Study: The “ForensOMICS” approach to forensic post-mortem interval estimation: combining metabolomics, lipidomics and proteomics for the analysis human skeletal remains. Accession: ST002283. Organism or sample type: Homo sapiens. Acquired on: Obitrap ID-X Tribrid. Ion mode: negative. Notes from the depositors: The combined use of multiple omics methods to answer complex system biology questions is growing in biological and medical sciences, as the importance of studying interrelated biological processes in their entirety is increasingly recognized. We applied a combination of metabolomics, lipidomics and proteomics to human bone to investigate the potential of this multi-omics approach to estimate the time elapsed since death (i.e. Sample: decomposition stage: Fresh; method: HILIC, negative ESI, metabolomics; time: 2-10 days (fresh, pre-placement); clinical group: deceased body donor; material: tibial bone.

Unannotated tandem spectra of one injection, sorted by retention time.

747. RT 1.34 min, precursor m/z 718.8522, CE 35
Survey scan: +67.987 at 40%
666.3560 : 38; 590.0546 : 36; 586.6513 : 39; 555.9351 : 45; 199.0591 : 37; 174.9561 : 100; 172.0123 : 35

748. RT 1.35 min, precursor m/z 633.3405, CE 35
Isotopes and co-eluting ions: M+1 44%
627.3821 : 100; 611.0123 : 100; 502.5401 : 100; 332.6855 : 87; 273.1814 : 95; 245.1849 : 95; 154.0145 : 91; 120.0592 : 98; 100.0050 : 89; 99.0181 : 92; 90.0075 : 91

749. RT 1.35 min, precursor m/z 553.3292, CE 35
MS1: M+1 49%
551.3039 : 79; 439.9111 : 75; 436.7997 : 91; 436.3882 : 83; 368.0473 : 84; 360.9094 : 73; 316.0538 : 100; 261.2531 : 74; 158.9748 : 73; 141.0473 : 71; 86.8940 : 67; 78.9937 : 71

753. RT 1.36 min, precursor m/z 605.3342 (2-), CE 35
1152.6553 : 12; 1115.8037 : 10; 1002.8232 : 10; 332.1151 : 10; 254.3626 : 10; 217.0457 : 8; 173.4064 : 100; 167.6214 : 8; 158.9745 : 19; 151.3572 : 7; 145.1288 : 8; 140.1013 : 8; 139.8281 : 7; 115.9200 : 8

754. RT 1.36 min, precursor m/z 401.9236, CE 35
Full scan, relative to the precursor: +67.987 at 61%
160.0225 : 32; 153.9966 : 33; 129.9751 : 100; 121.8476 : 34; 110.0292 : 29; 106.0806 : 30; 63.0920 : 34; 63.0696 : 30

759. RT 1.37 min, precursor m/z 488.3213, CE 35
411.7087 : 72; 321.2398 : 93; 207.2537 : 90; 135.9434 : 84; 84.0085 : 100; 80.9081 : 74; 77.9143 : 67

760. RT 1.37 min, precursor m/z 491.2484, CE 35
445.3520 : 9; 421.4954 : 8; 331.2652 : 11; 309.0497 : 8; 298.7440 : 9; 158.9747 : 71; 116.0334 : 7; 115.9201 : 49; 100.9330 : 100; 95.8758 : 8

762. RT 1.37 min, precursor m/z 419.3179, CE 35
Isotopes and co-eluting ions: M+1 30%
406.6635 : 20; 375.2728 : 18; 357.2813 : 28; 320.3740 : 16; 216.9437 : 19; 164.1142 : 15; 157.1354 : 14; 148.9558 : 15; 89.0239 : 100

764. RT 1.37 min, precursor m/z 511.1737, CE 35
465.1686 : 100; 449.9129 : 22; 333.0725 : 89; 315.0610 : 30; 306.9185 : 32; 260.8820 : 33; 112.9851 : 27; 102.9562 : 95; 83.0148 : 19

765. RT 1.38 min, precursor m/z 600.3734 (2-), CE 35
761.1938 : 24; 687.8693 : 21; 554.3699 : 32; 495.7890 : 27; 321.6795 : 19; 227.9444 : 19; 173.4121 : 39; 173.4028 : 100; 173.3685 : 19; 147.3329 : 26; 147.3238 : 23; 147.3142 : 78; 147.3049 : 41; 147.2954 : 34

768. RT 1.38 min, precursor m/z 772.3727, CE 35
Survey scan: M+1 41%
607.3701 : 96; 594.3813 : 100; 462.2846 : 92; 246.8351 : 78; 158.9745 : 93; 126.9763 : 69; 115.9202 : 64; 104.1007 : 48; 103.9122 : 48; 100.9328 : 75

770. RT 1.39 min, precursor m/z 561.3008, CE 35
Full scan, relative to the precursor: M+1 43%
271.9278 : 79; 216.1810 : 71; 210.9589 : 77; 150.9372 : 72; 112.9849 : 100; 103.0487 : 66; 90.0707 : 63

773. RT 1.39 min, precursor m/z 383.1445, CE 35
173.4068 : 100; 87.6543 : 11; 84.0087 : 14

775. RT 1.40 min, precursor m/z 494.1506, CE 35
482.1421 : 99; 478.6873 : 97; 448.1456 : 86; 349.6708 : 78; 349.2639 : 72; 316.0481 : 100

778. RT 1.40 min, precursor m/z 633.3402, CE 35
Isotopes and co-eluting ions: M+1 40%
507.4277 : 100; 503.9650 : 91; 397.1354 : 76; 232.8527 : 72; 149.9032 : 70; 83.9309 : 75

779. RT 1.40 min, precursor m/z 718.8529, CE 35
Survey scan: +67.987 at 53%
489.6839 : 65; 269.2608 : 73; 242.9432 : 100; 211.9599 : 71; 174.9563 : 75; 168.8678 : 58

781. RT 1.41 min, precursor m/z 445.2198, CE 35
327.2662 : 3; 176.1202 : 3; 169.0810 : 4; 112.9849 : 100; 107.1408 : 3; 104.9533 : 3; 83.0103 : 3; 68.9952 : 40

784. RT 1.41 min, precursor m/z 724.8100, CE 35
591.0240 : 69; 452.8643 : 71; 316.8872 : 73; 248.9005 : 100; 240.9426 : 63; 202.1809 : 65; 144.0854 : 67; 138.0525 : 76; 112.9857 : 68

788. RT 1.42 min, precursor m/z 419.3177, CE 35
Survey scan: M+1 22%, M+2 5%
375.2737 : 13; 357.2818 : 16; 148.9564 : 8; 140.1067 : 6; 107.9075 : 7; 89.0239 : 100

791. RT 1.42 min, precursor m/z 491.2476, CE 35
453.9016 : 10; 445.3522 : 13; 331.2653 : 13; 176.1702 : 8; 158.9747 : 84; 119.0588 : 7; 115.9201 : 55; 100.9330 : 100

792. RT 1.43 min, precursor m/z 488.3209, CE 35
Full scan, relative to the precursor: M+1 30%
472.8987 : 92; 380.0849 : 79; 203.8536 : 70; 161.9120 : 69; 84.0084 : 100; 72.0106 : 74

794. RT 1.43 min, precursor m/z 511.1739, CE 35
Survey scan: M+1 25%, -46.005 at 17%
465.1682 : 86; 333.0717 : 100; 328.8647 : 7; 315.0616 : 26; 278.7026 : 10; 238.9300 : 10; 228.0142 : 12; 225.9986 : 16; 162.9724 : 8; 146.8112 : 7; 112.9849 : 15; 102.9561 : 22

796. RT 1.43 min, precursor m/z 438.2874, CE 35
396.7443 : 12; 334.4195 : 12; 297.6640 : 12; 268.8801 : 10; 244.3203 : 14; 200.5089 : 10; 180.9280 : 11; 173.4072 : 100; 145.4959 : 11; 112.5683 : 10; 91.6900 : 10

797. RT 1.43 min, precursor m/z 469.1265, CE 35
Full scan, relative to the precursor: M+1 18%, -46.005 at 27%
423.1216 : 47; 338.8350 : 17; 333.0717 : 100; 315.0609 : 29; 272.1712 : 16; 197.1541 : 13; 137.0276 : 14; 112.9853 : 18; 83.0104 : 14; 75.9725 : 13

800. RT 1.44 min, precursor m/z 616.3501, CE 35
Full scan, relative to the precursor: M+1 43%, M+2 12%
571.3478 : 70; 555.3152 : 7; 481.2978 : 100; 480.2951 : 19; 463.2865 : 13; 389.9726 : 6; 376.2401 : 16; 323.3856 : 7; 149.1465 : 6; 140.8556 : 7; 96.0808 : 5

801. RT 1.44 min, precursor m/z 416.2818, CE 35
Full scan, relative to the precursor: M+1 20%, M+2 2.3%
317.5844 : 12; 283.1738 : 13; 275.4208 : 15; 192.6704 : 12; 182.6317 : 13; 173.4102 : 100; 173.4009 : 59; 139.7722 : 13; 122.4434 : 15; 115.6488 : 13; 84.0085 : 54; 80.0473 : 12; 79.6487 : 12; 72.7176 : 12

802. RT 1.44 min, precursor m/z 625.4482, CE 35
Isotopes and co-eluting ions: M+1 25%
579.2540 : 40; 447.1585 : 47; 445.0643 : 21; 336.1330 : 23; 315.0606 : 34; 293.1750 : 76; 239.1062 : 18; 236.1044 : 100; 221.1536 : 62; 220.1462 : 27; 170.0704 : 17; 150.9443 : 17

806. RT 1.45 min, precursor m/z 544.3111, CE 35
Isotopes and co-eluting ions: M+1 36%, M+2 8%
518.2759 : 7; 499.3081 : 100; 485.0571 : 7; 481.2979 : 77; 365.1642 : 7; 258.9934 : 7; 211.1014 : 7; 194.2420 : 7; 184.0246 : 7; 141.1235 : 7; 122.8355 : 7; 103.0233 : 6; 91.9982 : 7; 86.0493 : 8

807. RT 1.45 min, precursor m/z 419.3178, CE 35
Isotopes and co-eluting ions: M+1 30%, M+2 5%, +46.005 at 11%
376.1064 : 50; 358.2845 : 27; 309.7242 : 15; 268.8589 : 17; 244.0092 : 100; 225.9989 : 34; 217.9564 : 17; 207.8945 : 15; 203.0638 : 13; 183.0005 : 13; 180.8484 : 14; 130.1295 : 18; 93.9203 : 17; 89.0239 : 84

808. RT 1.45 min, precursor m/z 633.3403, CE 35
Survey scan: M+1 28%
574.4251 : 100; 504.9378 : 87; 301.2372 : 89; 207.8723 : 79

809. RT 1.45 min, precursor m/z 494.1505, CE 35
448.1440 : 84; 358.0959 : 100; 316.0487 : 77; 306.0059 : 36; 238.8980 : 38; 225.9988 : 44; 223.9643 : 37; 219.9977 : 39; 180.9956 : 40; 123.0277 : 42; 101.8764 : 35; 92.0568 : 36

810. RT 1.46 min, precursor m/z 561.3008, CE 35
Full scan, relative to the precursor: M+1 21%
522.7117 : 76; 515.2180 : 96; 499.8645 : 79; 490.3312 : 68; 489.8440 : 81; 326.6539 : 66; 261.3234 : 76; 233.2469 : 81; 137.0457 : 100; 78.0052 : 69

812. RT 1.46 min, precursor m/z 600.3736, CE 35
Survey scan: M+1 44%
554.3671 : 80; 480.2955 : 100; 331.7820 : 87; 252.8526 : 70; 241.2528 : 82; 184.0082 : 74; 173.2015 : 73; 154.0627 : 73; 87.8958 : 82

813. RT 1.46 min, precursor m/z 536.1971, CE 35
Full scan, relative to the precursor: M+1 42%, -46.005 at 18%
514.8087 : 16; 490.1918 : 48; 455.3623 : 16; 433.3087 : 18; 358.0955 : 100; 225.9986 : 49; 221.2239 : 16; 102.8502 : 22; 71.8808 : 15

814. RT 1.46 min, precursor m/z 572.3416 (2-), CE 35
625.2089 : 19; 593.6799 : 14; 526.3352 : 100; 508.3272 : 28; 480.2950 : 36; 446.3621 : 16; 395.5798 : 15; 360.8871 : 15; 336.9578 : 14; 316.2014 : 16; 288.1363 : 15; 210.3184 : 14; 173.4104 : 90; 173.4009 : 48

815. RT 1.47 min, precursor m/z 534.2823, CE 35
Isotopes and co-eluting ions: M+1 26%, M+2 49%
517.1481 : 91; 479.1597 : 82; 433.8564 : 84; 333.0345 : 100; 228.9486 : 85; 165.8250 : 86; 99.8924 : 78

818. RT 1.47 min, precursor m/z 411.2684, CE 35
404.4964 : 100; 397.2289 : 94; 271.1764 : 85; 154.8107 : 77; 77.9628 : 88

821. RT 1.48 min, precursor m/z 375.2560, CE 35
260.8813 : 45; 200.1300 : 42; 162.2097 : 37; 102.9563 : 100; 100.1152 : 44; 96.8605 : 39; 86.1036 : 34; 63.9858 : 38; 63.0318 : 33

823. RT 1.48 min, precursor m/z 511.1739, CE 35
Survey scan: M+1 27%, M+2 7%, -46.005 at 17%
465.1688 : 77; 333.0719 : 100; 316.1605 : 9; 315.0614 : 24; 240.9792 : 7; 228.0147 : 14; 225.9981 : 15; 201.2275 : 7; 179.1285 : 7; 112.9852 : 7; 102.9347 : 7

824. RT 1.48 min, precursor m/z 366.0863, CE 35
289.9798 : 11; 262.9979 : 12; 173.4958 : 11; 173.4070 : 100; 167.8116 : 11; 157.4204 : 11; 109.3009 : 12; 107.5419 : 11; 105.8113 : 11; 93.2951 : 10; 88.4338 : 11

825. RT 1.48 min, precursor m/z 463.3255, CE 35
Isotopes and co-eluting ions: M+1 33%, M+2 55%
415.6753 : 75; 357.2626 : 100; 315.1732 : 87; 298.1023 : 82; 87.9531 : 70

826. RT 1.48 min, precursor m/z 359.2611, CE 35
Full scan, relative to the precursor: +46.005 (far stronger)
331.2662 : 100; 312.8323 : 32; 124.1534 : 34; 78.9544 : 29; 77.0983 : 32; 74.0923 : 30

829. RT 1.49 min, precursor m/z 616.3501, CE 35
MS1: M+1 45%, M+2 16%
571.3474 : 78; 555.3172 : 6; 481.2977 : 100; 480.2954 : 25; 463.2863 : 9; 376.2408 : 10; 195.8352 : 6

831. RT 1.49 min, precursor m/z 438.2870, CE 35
304.3661 : 82; 222.8288 : 97; 134.0672 : 100; 77.9484 : 82; 77.9287 : 91

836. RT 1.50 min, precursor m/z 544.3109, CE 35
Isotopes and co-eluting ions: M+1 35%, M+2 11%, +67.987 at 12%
499.3087 : 100; 481.2979 : 71; 463.2850 : 8; 407.4677 : 5; 344.3677 : 6; 278.2377 : 6; 275.7391 : 6; 249.1042 : 5; 239.1505 : 5; 189.9978 : 5; 184.0421 : 8; 179.0123 : 6; 156.0792 : 5; 152.0285 : 6

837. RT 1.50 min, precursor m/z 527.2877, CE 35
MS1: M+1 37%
481.2832 : 58; 457.0828 : 18; 391.2330 : 100; 216.1968 : 13; 129.8785 : 12

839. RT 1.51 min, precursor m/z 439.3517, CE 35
281.1542 : 25; 177.8274 : 26; 173.4112 : 64; 173.4019 : 100; 159.7335 : 24; 147.3374 : 24; 147.3282 : 42; 147.3194 : 66; 147.3092 : 82; 147.2996 : 33; 147.2907 : 31; 137.6891 : 23; 107.5587 : 24; 89.5275 : 21

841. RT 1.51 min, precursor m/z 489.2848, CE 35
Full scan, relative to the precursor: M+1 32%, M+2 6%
112.9850 : 100; 68.9952 : 36

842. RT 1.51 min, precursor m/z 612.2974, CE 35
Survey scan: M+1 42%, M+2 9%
567.8815 : 5; 387.2035 : 4; 345.8853 : 5; 343.0568 : 5; 315.1790 : 5; 297.2511 : 4; 288.8794 : 5; 141.1689 : 5; 112.9850 : 100; 78.9917 : 4

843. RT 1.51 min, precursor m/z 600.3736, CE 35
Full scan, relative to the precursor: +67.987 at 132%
554.3792 : 99; 296.0323 : 100; 186.1431 : 100; 126.1123 : 100

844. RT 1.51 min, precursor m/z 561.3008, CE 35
317.6901 : 9; 213.7867 : 7; 165.8434 : 8; 150.9167 : 7; 112.9850 : 100

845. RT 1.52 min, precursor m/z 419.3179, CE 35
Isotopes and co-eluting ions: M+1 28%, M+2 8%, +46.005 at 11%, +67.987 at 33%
247.1093 : 66; 244.0098 : 71; 89.0238 : 100; 71.0383 : 63

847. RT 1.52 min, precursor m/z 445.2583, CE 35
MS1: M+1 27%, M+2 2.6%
112.9849 : 100; 68.9952 : 37

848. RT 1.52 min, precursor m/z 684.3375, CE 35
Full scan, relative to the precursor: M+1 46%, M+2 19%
214.2641 : 4; 158.1533 : 4; 112.9849 : 100; 104.9251 : 4; 85.0083 : 5

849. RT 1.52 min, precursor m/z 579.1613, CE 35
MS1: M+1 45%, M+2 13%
551.7832 : 8; 468.9531 : 10; 361.7735 : 9; 129.1679 : 8; 112.9849 : 100

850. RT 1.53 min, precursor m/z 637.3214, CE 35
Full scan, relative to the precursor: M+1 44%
478.7352 : 8; 442.3177 : 7; 317.6749 : 7; 135.8345 : 9; 112.9850 : 100

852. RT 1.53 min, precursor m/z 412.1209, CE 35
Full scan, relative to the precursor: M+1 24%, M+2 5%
112.9850 : 100; 68.9952 : 40

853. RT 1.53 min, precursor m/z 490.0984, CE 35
393.9587 : 4; 326.2129 : 4; 213.2473 : 4; 204.8308 : 4; 113.9888 : 5; 112.9850 : 100; 87.9105 : 3; 86.1115 : 5; 86.1083 : 4; 68.9952 : 33

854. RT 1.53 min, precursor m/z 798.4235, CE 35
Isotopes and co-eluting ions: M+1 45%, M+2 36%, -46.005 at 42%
763.3940 : 33; 690.3610 : 41; 607.3649 : 36; 547.0612 : 34; 545.0371 : 36; 463.2759 : 35; 418.4375 : 36; 379.0250 : 37; 266.1700 : 31; 263.7465 : 31; 123.8450 : 24; 112.9848 : 100

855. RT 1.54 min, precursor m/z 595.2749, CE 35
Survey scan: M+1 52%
281.3120 : 18; 212.2094 : 15; 201.0560 : 15; 157.8703 : 17; 112.9850 : 100; 106.9346 : 14

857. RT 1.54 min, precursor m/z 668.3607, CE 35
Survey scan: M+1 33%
463.9466 : 20; 315.6650 : 22; 239.1893 : 19; 115.0590 : 23; 114.8910 : 20; 112.9850 : 100

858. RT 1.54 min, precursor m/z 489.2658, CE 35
112.9850 : 100; 68.9952 : 32

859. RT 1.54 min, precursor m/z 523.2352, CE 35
415.6846 : 20; 241.0531 : 25; 163.1581 : 21; 112.9850 : 100; 108.0853 : 20; 93.0348 : 19; 93.0097 : 19

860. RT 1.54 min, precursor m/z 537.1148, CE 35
512.5642 : 25; 472.4879 : 20; 220.9537 : 22; 176.1195 : 22; 112.9850 : 100; 74.0672 : 18; 72.1033 : 20

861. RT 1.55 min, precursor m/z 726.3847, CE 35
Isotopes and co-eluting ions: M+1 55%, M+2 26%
700.7335 : 11; 311.8398 : 10; 279.7184 : 10; 201.1384 : 10; 112.9857 : 100; 106.8888 : 10

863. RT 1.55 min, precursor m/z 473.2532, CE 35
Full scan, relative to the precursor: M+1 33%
112.9850 : 100; 68.9952 : 30

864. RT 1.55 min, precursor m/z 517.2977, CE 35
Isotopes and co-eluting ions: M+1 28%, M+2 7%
414.1790 : 4; 173.4086 : 32; 164.0497 : 4; 139.3582 : 4; 137.5743 : 4; 121.3643 : 5; 117.1630 : 4; 112.9850 : 100; 93.2785 : 4; 89.8357 : 4; 77.8405 : 3

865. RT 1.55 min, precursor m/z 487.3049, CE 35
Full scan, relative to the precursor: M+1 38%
429.1908 : 5; 375.6970 : 4; 236.2323 : 5; 112.9850 : 100; 68.9952 : 32

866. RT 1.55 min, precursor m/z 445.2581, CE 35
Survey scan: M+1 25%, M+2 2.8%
114.9893 : 4; 113.9883 : 7; 112.9850 : 100; 68.9952 : 47

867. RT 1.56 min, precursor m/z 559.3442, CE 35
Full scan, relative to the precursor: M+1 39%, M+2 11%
493.2825 : 5; 284.8166 : 5; 121.9339 : 6; 112.9849 : 100

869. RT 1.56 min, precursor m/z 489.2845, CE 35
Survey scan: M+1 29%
112.9850 : 100; 68.9952 : 31

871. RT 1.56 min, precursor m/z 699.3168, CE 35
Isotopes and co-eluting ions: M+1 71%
585.3290 : 24; 563.6915 : 12; 544.8871 : 15; 319.8756 : 13; 112.9858 : 100

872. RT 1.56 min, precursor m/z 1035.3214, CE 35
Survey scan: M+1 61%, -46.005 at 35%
869.2734 : 54; 707.2230 : 68; 672.5637 : 27; 605.1930 : 35; 502.4601 : 28; 485.1500 : 61; 383.1173 : 100; 305.1506 : 24; 300.7943 : 29; 273.1746 : 27; 121.9151 : 19; 112.0363 : 17

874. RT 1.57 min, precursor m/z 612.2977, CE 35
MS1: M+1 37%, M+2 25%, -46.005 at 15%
442.1381 : 5; 235.1782 : 5; 223.0119 : 5; 112.9850 : 100; 79.9636 : 6

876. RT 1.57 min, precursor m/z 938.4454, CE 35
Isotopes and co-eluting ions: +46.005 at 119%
911.8060 : 100; 736.0789 : 81; 721.8771 : 74; 678.6367 : 79; 382.2608 : 72; 333.7697 : 80; 332.6874 : 76; 323.9341 : 74; 271.7211 : 68; 256.0557 : 73; 194.2510 : 64; 150.0727 : 57; 146.0863 : 61; 133.8906 : 60

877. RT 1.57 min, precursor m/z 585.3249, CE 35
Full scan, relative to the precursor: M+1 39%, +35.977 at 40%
585.3260 : 100; 477.9819 : 13; 451.3955 : 12; 264.0919 : 12; 187.0968 : 26; 171.1014 : 13; 125.0966 : 20; 124.1227 : 14; 112.9849 : 21; 105.9002 : 12; 92.9682 : 11; 90.0836 : 12

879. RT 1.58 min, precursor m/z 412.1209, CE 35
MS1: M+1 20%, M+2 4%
112.9849 : 100; 68.9952 : 43

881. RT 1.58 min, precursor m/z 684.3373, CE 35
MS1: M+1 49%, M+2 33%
606.0195 : 5; 436.7582 : 5; 239.0921 : 5; 197.9545 : 4; 186.0006 : 5; 173.1134 : 5; 170.1033 : 5; 112.9848 : 100

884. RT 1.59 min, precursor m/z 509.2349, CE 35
509.2335 : 100; 486.7640 : 31; 432.0544 : 28; 164.2036 : 25; 112.9849 : 67; 99.9675 : 24; 72.0731 : 25

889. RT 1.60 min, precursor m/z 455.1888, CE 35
409.2447 : 8; 352.8102 : 4; 293.8395 : 4; 264.0276 : 4; 169.9359 : 4; 142.1701 : 3; 112.9850 : 100; 102.9931 : 4; 72.0568 : 5; 68.9953 : 28

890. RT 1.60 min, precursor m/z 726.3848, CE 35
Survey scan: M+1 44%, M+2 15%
423.4449 : 5; 371.4408 : 6; 245.8161 : 5; 175.1805 : 5; 123.1364 : 5; 113.9888 : 7; 112.9857 : 100; 110.8681 : 6

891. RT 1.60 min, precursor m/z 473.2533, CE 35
112.9850 : 100; 68.9952 : 31

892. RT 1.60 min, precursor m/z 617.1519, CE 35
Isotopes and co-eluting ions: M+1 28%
571.3461 : 11; 481.2994 : 11; 451.1041 : 14; 438.4369 : 6; 292.1021 : 5; 289.0529 : 15; 180.9004 : 5; 163.9307 : 5; 161.1358 : 5; 155.9232 : 5; 112.9850 : 100; 101.9103 : 5; 88.9012 : 5

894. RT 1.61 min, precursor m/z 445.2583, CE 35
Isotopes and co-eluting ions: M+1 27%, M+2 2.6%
112.9850 : 100; 68.9952 : 34

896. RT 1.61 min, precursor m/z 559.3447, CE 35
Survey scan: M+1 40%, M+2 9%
113.9884 : 5; 112.9850 : 100

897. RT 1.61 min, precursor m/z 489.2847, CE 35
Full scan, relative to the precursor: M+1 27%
112.9850 : 100; 68.9952 : 29

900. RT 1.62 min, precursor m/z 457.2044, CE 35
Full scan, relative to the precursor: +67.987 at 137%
457.2076 : 9; 411.1991 : 29; 396.8593 : 5; 381.7481 : 5; 239.2218 : 6; 177.9915 : 6; 175.9462 : 5; 112.9850 : 100; 68.9952 : 32

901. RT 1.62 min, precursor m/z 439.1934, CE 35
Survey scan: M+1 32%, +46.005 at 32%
439.1913 : 9; 359.8480 : 8; 284.8470 : 8; 241.1297 : 8; 192.8903 : 8; 130.0312 : 7; 112.9850 : 100; 76.9077 : 8; 70.8852 : 7; 68.9952 : 30

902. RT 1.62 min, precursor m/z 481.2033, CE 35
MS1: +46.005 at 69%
481.2033 : 14; 385.4646 : 10; 357.0084 : 11; 254.7741 : 10; 239.7565 : 11; 235.0681 : 10; 233.0059 : 9; 112.9850 : 100; 81.9311 : 9; 72.8873 : 9; 68.9953 : 21

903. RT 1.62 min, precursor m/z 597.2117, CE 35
551.2924 : 20; 551.2496 : 7; 518.7499 : 6; 434.2764 : 6; 280.0670 : 8; 232.9472 : 7; 136.8212 : 6; 112.9850 : 100; 77.9564 : 5

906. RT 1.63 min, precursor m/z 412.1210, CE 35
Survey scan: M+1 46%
366.1766 : 3; 112.9849 : 100; 68.9952 : 39
